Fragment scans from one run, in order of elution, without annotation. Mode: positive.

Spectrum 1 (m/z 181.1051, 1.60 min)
m/z:
84.084 85.087 86.096 87.080 110.071 112.088 114.057 114.103 115.054 116.073 117.055 120.082 128.077 130.065 130.091 132.081 133.082 141.959 143.074 144.081 145.080 147.115 155.058 159.092 159.971 160.098 163.086 168.044 170.057 172.123 173.095 174.094 175.122
int:
11.97 8.51 27.93 9.31 7.71 23.13 8.51 9.05 19.15 7.71 14.89 15.69 9.31 85.35 30.32 100.00 8.51 12.50 13.83 49.46 16.49 21.28 10.64 67.53 14.62 9.05 18.09 8.78 42.82 22.61 92.04 9.31 87.50

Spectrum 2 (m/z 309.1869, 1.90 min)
m/z:
84.045 84.079 86.096 87.098 110.073 116.072 120.081 129.102 130.098 136.076 142.123 154.063 155.118 158.096 166.085 169.134 171.116 173.130 175.121 187.145 197.131 201.123 215.141 219.116 227.105 229.123 248.130 269.126 286.150 287.134 294.135 300.179 300.679 304.162 305.168 309.186
int:
3.64 2.96 100.00 7.42 4.52 4.68 10.72 6.79 2.64 2.51 5.99 2.48 2.48 7.13 6.05 3.54 3.93 22.50 22.23 15.71 6.34 8.00 14.82 4.41 3.54 2.91 3.35 7.63 3.12 4.68 3.75 4.44 2.91 5.26 3.06 40.75

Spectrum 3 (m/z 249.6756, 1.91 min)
m/z:
86.096 87.100 115.087 116.070 120.085 129.069 130.091 136.076 144.069 147.117 156.078 158.096 166.071 175.120 176.124 185.072 185.102 195.095 199.182 200.188 202.103 204.067 214.082 219.937 227.179 228.180 231.064 231.123 232.063 232.103 232.131 233.100 234.115 242.167 248.108 248.151
int:
100.00 10.36 4.15 4.90 3.50 2.20 3.50 2.50 3.15 3.96 5.05 6.05 2.45 47.34 4.90 7.51 2.90 2.25 59.13 4.80 2.20 2.70 3.00 2.25 17.42 2.80 2.75 4.05 3.50 3.60 2.20 2.20 3.65 2.75 10.46 5.65

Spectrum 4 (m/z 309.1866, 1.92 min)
m/z:
84.078 86.096 87.098 110.070 116.071 120.081 129.103 130.092 135.117 142.129 147.113 157.100 158.097 166.087 169.135 173.132 175.121 187.147 191.120 197.131 201.124 215.141 216.147 219.113 241.132 265.256 269.127 272.178 276.126 287.143 290.155 294.137 300.190 300.686 304.166 309.189
int:
5.87 100.00 4.48 8.36 10.23 19.85 11.87 7.45 4.78 5.15 5.93 5.45 7.02 8.23 5.81 24.45 21.42 15.20 6.11 8.72 9.08 23.12 4.36 13.62 6.54 4.30 10.05 4.96 4.60 6.23 5.81 6.23 13.68 5.81 14.04 46.61

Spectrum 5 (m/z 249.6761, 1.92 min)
m/z:
86.096 87.100 112.087 116.069 120.082 130.063 130.094 133.100 140.084 147.114 158.092 159.099 168.084 171.192 172.078 175.097 175.122 176.123 185.073 185.106 186.078 188.076 194.130 199.182 200.184 210.128 223.160 227.176 228.179 230.155 231.076 232.060 232.105 236.797 248.105 248.152
int:
100.00 9.59 4.84 4.51 3.62 2.49 4.65 3.01 5.40 4.70 3.67 2.58 3.67 2.44 2.77 2.96 42.07 4.09 9.02 2.54 2.82 2.91 3.20 62.74 14.66 2.58 3.34 21.85 4.65 2.54 3.99 2.96 5.55 2.49 12.65 6.77

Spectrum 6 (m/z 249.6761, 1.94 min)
m/z:
84.041 84.081 86.096 87.100 110.072 115.087 116.071 120.080 129.101 130.088 136.077 147.115 158.095 159.098 160.097 175.121 176.125 185.072 186.070 195.120 199.183 200.186 201.188 204.108 215.057 217.140 227.176 228.182 231.080 231.115 232.050 232.094 232.131 233.087 248.101 248.152
int:
2.33 2.94 100.00 5.42 2.84 3.16 5.49 4.65 3.67 3.71 2.84 6.54 6.15 3.82 2.58 26.29 3.64 2.84 2.33 2.91 82.08 12.92 2.26 2.11 2.98 2.62 28.08 2.62 2.55 2.62 2.15 2.80 2.22 4.11 7.17 4.22

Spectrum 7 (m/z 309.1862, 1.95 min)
m/z:
83.087 84.045 84.083 86.096 87.100 110.072 116.072 118.086 120.080 127.091 129.103 130.088 130.104 136.077 141.106 156.076 163.153 166.089 171.113 173.128 175.122 185.165 187.111 191.120 201.130 215.113 215.140 219.113 220.802 225.103 247.242 263.242 265.252 277.167 294.141 309.189
int:
8.48 10.03 14.48 100.00 10.03 12.82 15.61 9.83 35.79 9.83 8.27 7.14 7.86 13.55 7.03 10.86 7.03 9.93 7.34 16.44 12.41 9.31 13.02 23.89 8.48 7.76 8.58 17.79 6.62 6.72 10.24 7.24 12.93 8.79 10.75 14.38

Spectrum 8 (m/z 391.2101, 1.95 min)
m/z:
86.095 102.054 110.073 116.070 120.081 132.103 136.078 143.118 159.081 167.082 171.115 189.124 195.080 201.090 203.106 212.131 213.088 219.101 230.140 231.104 243.136 244.135 258.111 259.094 261.148 300.159 307.169 309.183 355.188 356.194 371.193 372.182 373.201 374.190 389.206 391.210
int:
29.96 18.86 12.32 28.49 18.02 55.37 11.16 36.65 13.32 13.78 32.71 20.09 13.71 33.40 11.47 21.47 11.55 24.10 98.10 12.78 25.95 11.47 25.78 22.47 13.71 14.16 40.65 13.39 88.82 12.40 16.09 24.94 44.58 11.47 47.73 100.00

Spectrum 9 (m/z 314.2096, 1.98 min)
m/z:
84.080 86.097 110.072 116.071 118.090 120.083 129.102 130.087 136.077 147.114 157.101 166.058 169.137 171.117 171.154 173.131 175.121 178.076 182.118 187.111 197.133 199.144 199.177 201.126 215.141 216.141 227.177 229.156 244.169 257.134 258.150 268.206 298.179 312.158 312.201 314.211
int:
8.90 42.70 5.98 44.87 6.58 9.58 11.82 7.48 12.87 11.97 9.65 6.21 9.05 5.39 6.96 8.53 5.54 5.31 7.70 5.01 23.03 20.26 13.46 7.63 100.00 5.69 5.39 17.50 8.00 5.91 5.69 5.09 5.01 8.67 10.47 87.06

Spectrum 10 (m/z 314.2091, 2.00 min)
m/z:
84.080 86.096 87.099 110.071 116.071 120.081 129.103 130.088 133.062 136.076 147.115 156.077 157.097 169.136 173.131 185.095 197.132 198.135 199.145 199.181 200.163 201.094 201.122 204.140 215.143 216.146 227.181 229.157 244.167 269.161 271.174 297.175 312.197 312.680 312.701 314.209
int:
6.32 44.34 6.05 9.61 47.71 9.94 14.15 5.59 5.07 4.34 4.74 10.79 9.01 14.81 7.89 13.02 12.70 4.14 15.20 9.47 4.34 4.28 5.26 3.95 69.48 4.28 21.64 14.67 5.79 4.93 6.91 5.46 9.08 4.34 6.18 100.00

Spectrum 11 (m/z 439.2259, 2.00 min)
m/z:
86.096 110.071 116.072 120.081 136.077 143.118 167.083 171.114 187.072 196.061 199.110 199.146 211.146 212.102 213.088 213.125 215.141 221.104 227.103 235.121 325.186 327.169 328.186 352.197 354.174 354.677 355.179 355.676 356.148 357.153 378.140 389.690 396.155 424.153 437.215 439.227
int:
3.02 7.05 3.38 3.04 3.93 16.91 2.49 31.30 2.57 2.65 6.08 3.85 2.33 3.93 2.41 6.97 14.47 5.24 4.93 5.03 3.64 3.15 3.56 2.52 100.00 24.51 6.48 3.56 5.48 2.62 2.86 7.89 4.61 3.22 7.53 24.79

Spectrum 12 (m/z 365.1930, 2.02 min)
m/z:
84.081 86.095 102.054 110.072 120.081 121.086 128.109 129.104 132.102 136.076 159.094 186.116 187.110 187.144 201.089 203.084 203.141 217.138 219.102 221.104 223.109 229.156 244.112 245.151 246.153 247.149 249.124 249.161 267.134 277.118 329.181 347.179 348.192 357.198 363.213 365.191
int:
12.70 62.94 13.87 40.75 100.00 15.77 14.92 16.82 26.98 47.09 31.74 11.32 12.27 26.34 25.39 11.00 42.53 15.45 13.76 13.76 15.45 35.77 15.77 99.02 14.18 12.06 25.83 24.23 18.63 62.74 11.11 11.96 18.41 17.14 36.50 71.34

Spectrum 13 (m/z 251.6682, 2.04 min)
m/z:
84.081 86.097 101.111 102.058 114.054 116.072 120.083 123.058 129.103 130.067 130.086 147.056 147.115 159.033 159.094 161.099 166.091 170.120 175.123 187.148 195.089 215.139 216.146 229.191 241.132 242.132 243.139 250.093 250.115 250.145
int:
9.08 100.00 3.31 7.12 3.22 7.38 9.67 8.48 14.76 5.34 20.61 4.75 31.98 4.75 3.65 4.32 9.25 3.56 8.40 3.48 3.31 23.16 10.35 3.31 7.21 6.70 6.45 3.90 3.56 4.16

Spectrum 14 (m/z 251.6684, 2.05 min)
m/z:
84.077 86.096 87.100 110.072 112.090 120.041 120.082 129.066 129.102 130.074 130.092 131.086 136.075 138.067 138.096 145.081 147.116 158.104 158.121 170.060 170.120 178.137 201.129 215.094 215.140 216.144 223.156 225.087 227.116 229.182 241.141 243.140 243.167 250.106 250.139
int:
8.01 100.00 15.08 9.51 5.98 9.51 25.54 5.84 15.62 9.10 19.30 5.71 7.88 7.34 5.84 7.75 29.22 5.57 4.89 5.16 8.15 4.89 5.44 4.89 5.30 5.84 5.71 7.75 5.03 5.84 5.71 8.97 6.11 7.34 8.29

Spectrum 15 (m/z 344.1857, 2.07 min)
m/z:
86.096 87.101 110.072 116.071 120.081 127.085 129.104 132.103 136.075 141.103 143.120 155.087 155.122 157.136 173.131 175.111 183.113 185.094 189.129 199.181 200.141 201.126 212.102 213.091 215.143 227.144 227.178 228.137 229.121 229.157 230.163 247.132 326.175 328.220 342.187 344.185
int:
84.47 6.68 17.97 33.15 14.42 6.32 15.66 7.45 8.33 9.87 6.74 6.68 6.62 7.75 9.16 8.51 7.56 19.68 7.68 9.05 35.57 9.52 16.49 24.94 9.28 6.85 47.22 49.00 9.87 70.85 10.99 12.59 12.41 6.20 25.54 100.00

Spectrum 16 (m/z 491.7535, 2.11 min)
m/z:
84.044 86.096 101.071 110.071 120.082 136.078 156.078 173.130 187.113 214.118 215.143 225.099 240.136 242.151 243.133 255.147 258.147 272.170 275.170 276.139 342.179 343.211 354.671 363.185 386.205 387.209 419.726 424.703 452.227 480.224 482.749 483.251 488.729 489.242 489.733 491.753
int:
9.74 49.88 9.52 19.09 84.57 12.39 7.89 11.77 10.02 8.11 7.66 9.41 40.60 21.96 9.01 42.46 14.76 8.45 11.37 19.31 10.08 8.11 7.82 21.73 46.85 12.39 10.25 7.94 7.94 9.52 9.63 10.75 33.15 28.93 11.88 100.00

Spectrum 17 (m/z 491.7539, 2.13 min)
m/z:
86.096 101.070 110.070 116.069 120.081 136.077 173.131 177.104 214.128 215.141 229.122 231.109 240.133 242.148 243.136 245.187 247.132 255.148 258.148 276.133 342.177 358.212 363.182 372.181 386.204 387.219 419.729 425.200 452.217 480.219 483.242 488.731 489.261 489.741 490.251 491.751
int:
45.34 11.51 16.43 11.19 58.59 14.82 8.53 14.89 8.22 18.52 26.81 12.72 25.93 20.37 16.19 12.72 19.73 28.83 20.13 13.93 8.53 10.06 26.17 9.10 49.44 15.38 11.03 8.78 12.08 12.48 9.42 41.06 44.92 16.26 30.27 100.00

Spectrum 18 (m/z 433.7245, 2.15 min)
m/z:
86.096 110.072 116.071 120.081 130.052 132.103 143.120 147.115 182.130 189.124 199.185 201.092 201.126 210.124 213.163 215.142 217.118 227.174 229.124 229.157 243.137 247.130 286.147 314.170 316.143 347.184 348.168 365.198 368.180 416.205 424.718 425.216 425.716 431.244 432.199 433.725
int:
51.51 16.99 7.79 9.06 6.08 19.38 11.82 4.88 6.60 21.02 6.90 6.37 7.15 7.23 7.82 13.16 5.22 5.11 6.30 13.09 10.96 5.74 5.85 8.72 5.18 7.57 11.37 14.09 7.90 4.85 36.18 15.72 9.09 32.28 5.70 100.00

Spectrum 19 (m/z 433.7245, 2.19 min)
m/z:
86.095 110.072 116.071 120.081 129.105 132.084 132.103 136.076 141.104 159.092 182.130 185.130 185.173 187.111 189.124 201.129 202.088 213.161 215.142 217.116 219.138 229.157 233.150 243.140 247.118 286.161 314.174 316.151 318.161 348.172 365.195 424.722 425.224 431.239 431.731 433.726
int:
93.46 13.13 14.97 19.53 16.87 12.38 32.18 11.30 8.98 19.87 14.21 12.81 14.29 9.31 19.20 15.47 9.14 13.38 23.52 12.72 19.12 22.52 10.72 23.19 12.96 8.73 13.22 23.52 10.89 12.55 14.97 39.65 17.21 46.88 10.72 100.00

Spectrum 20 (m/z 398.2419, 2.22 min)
m/z:
86.096 116.071 120.081 129.105 136.079 141.102 156.078 157.097 169.099 173.093 175.120 182.082 185.130 185.169 187.144 199.182 200.187 213.127 215.142 217.086 227.108 227.176 229.158 235.111 266.153 277.161 285.156 287.134 298.214 334.182 352.191 381.224 396.190 396.213 396.718 398.241
int:
100.00 13.72 14.14 16.33 18.32 12.46 12.99 11.41 13.40 12.67 32.03 14.55 14.14 15.08 21.57 80.42 13.40 14.25 38.33 10.47 13.51 76.86 24.82 10.36 10.26 8.90 33.30 9.00 14.03 9.00 21.36 12.46 20.21 19.69 10.58 46.39

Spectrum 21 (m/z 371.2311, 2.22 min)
m/z:
84.043 84.081 86.097 98.060 110.070 115.086 116.072 118.088 120.083 129.103 132.102 136.077 141.063 143.085 155.120 156.077 157.096 157.134 173.128 175.121 185.131 185.168 197.130 203.138 213.165 215.140 243.136 256.170 272.171 284.170 339.163 359.237 360.239 363.721 369.211 371.233
int:
6.40 10.04 23.82 9.35 6.49 10.04 34.25 13.98 17.71 19.98 6.49 10.63 6.70 7.09 7.87 10.24 6.89 6.89 7.78 11.22 7.78 14.56 6.99 6.59 8.86 100.00 10.14 27.95 10.53 7.78 7.09 10.24 6.49 6.79 23.43 20.37

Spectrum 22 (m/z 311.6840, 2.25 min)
m/z:
83.086 84.081 86.095 103.056 110.068 113.070 116.072 120.081 121.083 129.103 130.089 131.083 132.081 136.075 141.064 145.058 147.113 148.119 159.077 160.080 173.132 177.103 197.132 198.088 201.127 205.099 260.197 261.198 265.253 270.189 281.165 292.131 302.680 303.178 310.170 311.683
int:
4.24 11.51 23.55 4.14 4.67 5.36 5.20 100.00 7.79 12.19 10.97 23.39 4.98 6.41 3.77 3.55 25.88 3.92 29.96 5.51 4.61 9.65 3.87 4.29 4.72 4.19 13.15 5.99 8.75 3.71 4.45 14.21 12.72 11.29 9.49 36.60

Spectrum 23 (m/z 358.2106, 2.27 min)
m/z:
84.044 84.081 86.096 101.071 116.072 118.087 120.081 129.067 129.105 132.103 156.101 157.139 158.095 169.132 175.122 183.112 197.129 201.125 202.117 213.163 214.156 215.140 225.125 228.136 229.121 235.151 242.150 243.137 244.158 245.134 246.155 300.696 341.188 342.205 356.174 358.213
int:
6.92 6.54 44.12 10.08 15.15 7.81 8.07 5.28 7.18 11.87 10.39 6.54 6.38 5.91 20.79 8.34 23.80 100.00 6.07 6.70 15.62 17.42 12.77 15.15 26.71 12.19 24.54 15.47 11.61 9.13 16.10 7.23 5.49 12.67 7.34 16.52

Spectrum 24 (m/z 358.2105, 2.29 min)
m/z:
84.042 84.081 86.096 88.039 101.072 116.070 118.087 120.081 129.103 130.088 131.123 132.104 136.079 143.120 156.105 158.095 159.079 175.120 183.113 185.128 197.130 201.126 215.138 225.126 228.135 229.121 242.151 243.136 244.154 245.129 246.160 260.155 301.199 342.209 356.182 358.210
int:
7.79 7.56 84.67 15.82 16.44 27.47 15.97 9.44 7.24 7.48 7.24 8.97 11.17 11.02 14.25 13.61 7.24 18.49 13.84 11.65 24.55 100.00 24.32 10.70 27.54 55.18 35.33 26.27 10.31 8.34 18.65 7.71 7.79 22.90 11.65 29.20

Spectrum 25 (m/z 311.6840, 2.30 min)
m/z:
83.060 84.081 86.096 110.072 113.071 116.073 120.082 121.085 129.102 130.088 131.083 136.077 141.066 147.114 159.078 160.082 175.120 177.104 197.129 198.088 201.127 205.099 232.141 242.190 260.198 261.202 265.256 276.166 281.152 292.128 293.154 302.680 303.178 310.146 310.175 311.684
int:
7.48 11.21 30.98 4.52 13.49 7.84 99.46 10.13 12.61 10.93 55.03 4.24 4.12 22.77 58.01 5.40 4.72 7.72 5.36 4.56 5.44 5.96 4.84 4.76 18.60 6.72 13.40 8.36 4.76 11.29 5.32 27.73 11.24 5.92 7.53 100.00

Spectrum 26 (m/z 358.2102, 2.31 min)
m/z:
86.096 87.098 110.071 114.067 116.071 117.101 118.087 120.081 129.104 131.119 132.105 157.136 158.092 175.120 183.114 185.165 196.146 197.131 201.124 214.159 215.141 217.140 225.123 228.137 229.122 231.173 242.148 243.134 244.152 245.133 246.155 247.129 324.195 341.219 342.200 356.188
int:
100.00 14.34 22.18 26.10 30.88 12.38 20.72 14.83 18.02 15.81 11.89 18.38 16.66 20.96 43.38 13.48 11.52 39.58 87.11 22.06 31.37 10.54 12.01 24.39 80.62 16.66 36.04 59.33 20.96 14.22 31.49 11.15 12.01 16.05 24.02 21.45

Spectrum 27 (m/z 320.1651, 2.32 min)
m/z:
84.080 86.096 87.098 110.072 113.070 116.072 120.083 127.089 129.101 130.066 130.090 132.102 143.119 147.115 150.061 155.083 156.086 157.133 159.115 161.075 171.112 173.131 174.131 177.102 187.110 201.126 202.127 205.124 217.137 219.101 219.135 261.159 263.136 278.153 318.207 320.167
int:
24.63 100.00 17.09 35.11 22.42 80.13 50.00 28.49 24.63 16.91 19.30 49.44 59.57 12.32 45.21 30.15 14.16 20.78 60.30 34.57 18.75 47.97 17.83 14.16 47.07 59.77 25.00 26.66 13.23 13.78 22.06 13.42 12.50 19.12 36.21 64.50

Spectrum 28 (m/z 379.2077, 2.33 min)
m/z:
86.097 104.053 110.071 114.092 120.081 129.104 130.087 136.077 143.118 150.097 159.097 170.063 171.113 173.131 200.139 201.126 216.122 217.155 223.159 229.117 231.121 234.128 235.144 244.170 259.167 260.167 261.165 263.140 295.165 350.692 371.214 377.156 377.184 377.233 377.696 379.207
int:
67.43 10.98 22.16 29.54 34.40 21.37 7.97 52.69 10.69 14.87 18.75 9.91 8.75 9.52 12.24 16.71 13.12 28.27 8.07 14.58 8.07 8.36 14.67 12.44 100.00 14.87 19.24 45.48 20.02 10.01 9.91 10.60 24.29 13.42 8.75 75.29

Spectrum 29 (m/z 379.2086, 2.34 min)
m/z:
85.029 86.097 104.053 110.072 114.092 115.095 120.081 129.103 132.103 136.077 137.077 159.092 173.128 183.118 199.081 201.126 213.162 216.123 217.132 217.159 228.140 229.122 233.171 234.126 235.111 235.143 251.112 259.168 260.171 261.164 262.118 263.140 295.168 341.213 377.195 379.208
int:
11.58 58.25 22.52 12.72 45.41 15.01 36.38 17.43 15.65 80.81 12.21 15.14 11.83 12.85 10.82 24.56 13.61 27.49 10.69 32.96 13.61 11.58 14.64 11.83 16.92 14.88 11.83 100.00 16.03 34.86 12.47 71.48 25.83 11.71 21.12 90.58

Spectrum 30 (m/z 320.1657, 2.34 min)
m/z:
86.096 95.048 110.069 113.072 116.071 120.082 121.083 129.102 131.069 132.101 136.074 143.119 147.087 150.059 155.085 159.115 172.080 173.131 175.110 177.107 183.094 187.110 197.132 201.125 205.101 206.149 213.137 219.136 222.085 223.157 225.128 243.121 244.175 263.145 318.164 318.200
int:
73.44 12.34 16.32 15.69 30.13 100.00 17.36 28.03 15.89 24.06 15.27 33.69 12.13 25.10 17.99 15.69 11.93 46.85 16.53 12.98 12.13 38.92 12.13 40.80 24.06 11.71 11.30 30.35 12.76 16.94 11.51 11.30 17.36 14.44 12.34 31.59

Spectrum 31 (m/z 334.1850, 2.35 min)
m/z:
84.044 84.079 86.096 102.057 110.072 116.071 120.082 130.051 132.102 141.103 142.121 157.137 169.101 170.061 173.129 175.092 185.130 185.167 187.111 187.146 188.071 197.130 201.125 205.100 215.140 216.144 219.135 229.156 233.151 239.119 261.162 263.142 314.207 322.151 332.182 332.221
int:
7.71 14.16 68.12 7.61 12.43 22.74 30.05 8.09 12.62 8.00 10.79 9.06 10.89 8.09 45.56 10.60 7.90 9.44 9.92 45.75 10.79 7.81 100.00 14.16 86.04 9.83 38.72 34.69 69.09 15.12 7.81 35.45 19.18 12.62 13.20 87.74

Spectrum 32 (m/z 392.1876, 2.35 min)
m/z:
84.081 86.097 102.053 116.071 120.081 129.101 132.103 136.078 149.106 150.057 166.092 167.082 173.132 185.169 186.093 211.147 213.094 213.155 215.138 217.134 231.114 243.140 245.120 246.108 249.129 261.164 277.118 277.158 279.135 374.176 375.223 385.209 390.170 390.216 390.252 392.190
int:
28.86 59.67 12.79 57.37 72.31 17.87 24.76 45.90 13.44 14.59 21.14 33.76 14.76 15.58 18.20 17.87 18.20 14.59 20.17 19.18 20.32 22.29 42.80 17.54 13.77 13.77 16.88 27.37 19.51 21.64 15.58 14.26 20.83 18.03 14.10 100.00

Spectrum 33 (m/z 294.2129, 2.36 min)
m/z:
84.046 84.080 86.095 87.055 87.103 116.072 120.083 124.113 129.102 130.087 136.076 147.113 166.091 170.060 173.130 179.118 187.146 188.148 199.182 201.121 212.103 215.140 216.142 217.079 219.121 221.105 227.174 228.143 240.156 260.197 276.171 280.150 285.714 287.164 292.201 294.209
int:
18.23 10.31 95.95 9.83 19.42 16.78 44.12 10.31 22.30 16.06 43.16 65.97 12.71 10.79 18.47 10.07 100.00 16.06 41.97 20.62 12.71 49.63 18.23 11.51 12.23 11.03 13.67 9.35 9.83 35.74 14.39 11.75 9.59 17.03 11.03 42.68

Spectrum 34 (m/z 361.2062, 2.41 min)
m/z:
86.096 101.071 116.071 120.082 129.102 157.135 158.095 171.113 175.121 176.107 185.168 189.124 197.131 201.124 203.139 205.103 213.160 215.123 215.140 217.136 221.131 222.134 229.120 232.146 243.136 245.131 246.139 247.123 249.125 261.148 310.684 345.227 352.200 359.176 359.230 361.206
int:
59.18 6.52 22.01 64.16 6.98 6.66 14.31 13.54 7.84 11.60 9.74 11.60 8.01 15.49 7.29 7.52 7.34 14.67 16.44 13.85 100.00 10.42 54.69 11.46 37.72 13.13 7.75 8.65 34.84 9.10 13.67 10.91 8.24 15.12 23.41 50.78

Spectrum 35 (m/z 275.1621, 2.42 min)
m/z:
79.054 86.096 99.044 110.071 111.078 117.069 121.061 129.104 135.061 135.082 147.068 153.093 163.078 166.067 168.151 181.087 182.090 194.118 196.134 197.120 199.100 208.126 217.084 221.127 228.123 230.117 230.142 256.779 257.145 257.832 259.100 260.122 261.105 272.184 273.113 275.161
int:
4.30 24.00 4.44 9.43 5.27 5.41 4.58 4.58 5.27 18.73 4.44 7.63 12.21 8.87 4.71 11.79 8.04 7.07 12.76 10.68 6.38 4.44 4.58 5.41 6.24 7.07 4.71 4.71 4.86 4.86 35.50 9.84 6.93 4.58 6.52 100.00

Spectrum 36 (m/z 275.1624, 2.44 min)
m/z:
79.058 81.070 83.087 84.078 86.098 93.071 106.064 107.050 125.094 127.125 133.104 135.082 153.034 153.092 154.122 156.078 163.077 171.112 174.116 178.131 179.116 181.090 195.142 196.135 197.116 199.100 199.165 202.147 222.122 233.178 250.128 259.103 264.119 273.200 273.216 275.161
int:
10.65 10.06 13.32 14.50 31.96 11.24 10.95 12.72 10.95 11.24 27.51 23.07 17.16 13.01 14.79 21.01 44.09 11.24 20.12 10.36 10.06 65.38 10.06 30.18 17.75 30.18 11.54 10.36 10.06 11.54 10.95 71.58 12.43 11.83 10.95 100.00

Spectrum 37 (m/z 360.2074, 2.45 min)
m/z:
86.096 87.101 116.070 120.082 129.105 132.102 141.102 143.119 155.082 169.098 171.115 175.118 185.167 189.124 201.128 211.147 213.164 217.135 221.132 222.133 229.120 231.170 242.155 243.136 245.133 247.114 249.126 255.148 263.144 272.176 326.714 327.219 341.219 358.153 358.207 360.205
int:
100.00 22.08 51.71 63.96 18.65 25.85 15.44 29.17 19.23 18.19 35.13 16.48 24.72 52.05 11.90 13.61 49.10 17.97 71.19 12.47 28.37 22.66 18.08 27.00 27.69 12.70 20.83 27.22 30.32 19.80 68.65 22.77 14.53 15.10 21.51 75.54

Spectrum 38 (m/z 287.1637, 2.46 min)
m/z:
84.080 85.039 86.096 114.065 116.070 120.082 127.124 129.101 130.089 132.080 135.081 136.081 143.126 147.117 148.048 158.082 159.091 163.117 165.102 170.067 185.116 191.107 209.123 217.148 223.026 225.130 237.150 242.085 251.101 255.159 257.248 266.939 269.099 269.147 270.160 287.163
int:
6.90 36.28 55.18 9.36 16.42 7.23 9.20 7.71 10.51 9.36 7.71 14.12 9.03 8.54 6.90 7.06 6.57 8.70 6.90 7.56 13.62 11.66 6.90 8.37 7.23 7.56 7.71 7.23 7.23 7.06 13.62 6.73 7.88 10.68 6.73 100.00

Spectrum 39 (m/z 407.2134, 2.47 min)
m/z:
84.044 84.081 86.097 101.071 102.056 120.082 129.103 130.088 136.077 137.081 147.115 183.115 201.125 202.087 219.151 229.122 246.127 247.111 248.110 264.138 265.122 272.176 274.123 275.105 293.117 294.184 295.182 393.251 398.209 398.709 399.207 403.166 404.150 405.144 405.213 407.214
int:
12.74 13.78 16.16 4.90 14.40 44.60 26.81 20.85 51.66 4.04 26.76 5.47 10.88 11.41 4.53 4.64 21.36 36.38 6.05 6.81 4.87 3.65 7.97 8.50 5.56 44.04 4.23 13.46 95.80 51.71 12.30 8.54 15.98 3.95 5.13 100.00

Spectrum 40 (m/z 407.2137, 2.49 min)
m/z:
84.044 84.080 86.096 101.072 102.055 104.054 116.072 120.082 121.085 129.103 130.088 136.078 147.115 183.116 185.131 201.125 202.088 229.121 246.127 247.109 249.129 264.138 265.120 274.123 275.101 293.118 294.182 295.185 390.194 393.251 398.210 398.708 399.211 403.165 404.143 407.214
int:
17.11 16.31 15.62 7.26 11.55 6.27 4.57 49.27 6.85 19.48 25.37 55.96 27.78 9.08 5.19 7.69 13.40 8.59 17.32 44.36 4.72 4.79 4.35 9.58 12.57 7.10 47.80 7.01 4.54 13.10 100.00 42.97 15.50 12.14 13.28 89.36

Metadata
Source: Mus musculus
Acquired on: maXis
Preparation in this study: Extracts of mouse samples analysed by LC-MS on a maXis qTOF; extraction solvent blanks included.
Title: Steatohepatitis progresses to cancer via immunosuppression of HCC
